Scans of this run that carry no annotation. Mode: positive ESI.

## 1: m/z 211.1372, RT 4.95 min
   ProductMz         Int.
=========================
     77.0415            9
     79.0586            3
     81.0358            3
     83.0520            4
     91.0561            6
     93.0698            4
     95.0519           14
     97.0679            3
    105.0357          100
    105.0730            6
    106.0423            5
    107.0512            3
    119.0880            4
    131.0884            3
    149.0627           60
    150.0665            3

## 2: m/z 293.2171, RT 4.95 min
   ProductMz         Int.
=========================
     81.0722            3
     93.0718            5
     95.0513            7
     95.0846            4
    105.0720            3
    107.0515          100
    107.0873            3
    108.0553            5
    109.1037            4
    121.0671            4
    133.0687            4
    147.0456            8
    149.1004            4
    151.1151           13
    163.1154            5
    189.0938            3
    215.0280            6
    293.2168           21

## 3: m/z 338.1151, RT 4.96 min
   ProductMz         Int.
=========================
     93.0733           19
     95.0506           34
    105.0350           24
    123.0810           37
    149.0670           19
    149.0968           26
    167.0390           15
    197.0189           17
    215.0262           38
    229.0810           32
    247.0896           59
    267.0566           22
    285.1086           15
    287.1289           16
    318.2487           18
    336.1902           29
    336.2623           32
    338.1157          100

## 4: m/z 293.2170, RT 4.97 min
   ProductMz         Int.
=========================
     91.0546            4
     93.0722            7
     95.0516           10
     95.0877            5
    105.0382            4
    107.0511          100
    107.0867            5
    108.0558            4
    117.0725            4
    121.0669            5
    121.1036            5
    125.0632            5
    131.0869            4
    147.0467            4
    151.1146           13
    179.0058            4
    215.0257            7
    293.2183           20

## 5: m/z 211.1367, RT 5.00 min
   ProductMz         Int.
=========================
     79.0569            8
     81.0342            5
     81.0720            8
     83.0510            6
     91.0555           14
     93.0710            4
     95.0505           23
     95.0892            4
    105.0357          100
    105.0704            7
    106.0383            9
    107.0882            3
    117.0726            3
    119.0868            3
    131.0881            3
    142.0809            3
    149.0627           34
    150.0661            4

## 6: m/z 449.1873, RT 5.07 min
   ProductMz         Int.
=========================
    105.0361            2
    125.0976            4
    139.1143            6
    149.0627            2
    161.1003            2
    171.1036            2
    189.1171            4
    203.1324            3
    227.1317            4
    233.0829            3
    241.1486            6
    245.1423            5
    259.1585            6
    333.1008           26
    334.1041            4
    447.2407            8
    447.2797            4
    449.1862          100

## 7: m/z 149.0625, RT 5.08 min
   ProductMz         Int.
=========================
     77.0396           19
     78.0440            3
     95.0515           36
     96.0550            6
    105.0369          100
    106.0400           11
    149.0629           15

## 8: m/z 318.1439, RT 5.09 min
   ProductMz         Int.
=========================
    105.0358           35
    107.0513           24
    123.0461           15
    133.0665           20
    149.0621           59
    150.0664           53
    169.0644           13
    178.0691           21
    181.0681           19
    196.0802           17
    199.0796           37
    211.0787          100
    212.0840           12
    213.0932           19
    239.1120           11
    273.0490           22
    281.1569           22
    318.1440           36

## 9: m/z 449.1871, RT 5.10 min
   ProductMz         Int.
=========================
    125.0973            6
    139.1140            4
    140.0706           13
    149.0972            4
    189.1191            4
    193.1216            4
    211.0781            7
    223.1006            4
    227.1311            6
    229.0762            6
    245.1387            6
    271.2133            8
    291.1634            5
    333.0990           17
    373.1436            4
    431.2457            4
    447.2446           20
    449.1863          100

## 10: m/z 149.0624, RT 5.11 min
   ProductMz         Int.
=========================
     77.0406           17
     95.0518           29
    105.0380          100
    106.0430            5
    149.0616           14

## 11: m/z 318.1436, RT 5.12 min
   ProductMz         Int.
=========================
    105.0353           40
    106.0388           22
    107.0508           21
    149.0621          100
    150.0657           83
    178.0684           20
    179.0055           12
    181.0688           16
    196.0794           23
    197.0174           15
    197.1181           16
    199.0795           28
    211.0804           55
    215.0281           14
    225.0960           12
    273.0483           17
    281.1585           13
    318.1408           22

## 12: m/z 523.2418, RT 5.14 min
   ProductMz         Int.
=========================
    137.0621           12
    153.0566           19
    155.0737           11
    165.0576           29
    181.0531          100
    193.0523           24
    197.0836           11
    207.0686           25
    208.0766           53
    211.0788           16
    223.0793           78
    224.0812           16
    225.0797           42
    226.0877           22
    237.0954           14
    279.1428           39
    280.1475           10
    281.1545           11

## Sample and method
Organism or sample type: Homo sapiens
Acquired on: maXis
Preparation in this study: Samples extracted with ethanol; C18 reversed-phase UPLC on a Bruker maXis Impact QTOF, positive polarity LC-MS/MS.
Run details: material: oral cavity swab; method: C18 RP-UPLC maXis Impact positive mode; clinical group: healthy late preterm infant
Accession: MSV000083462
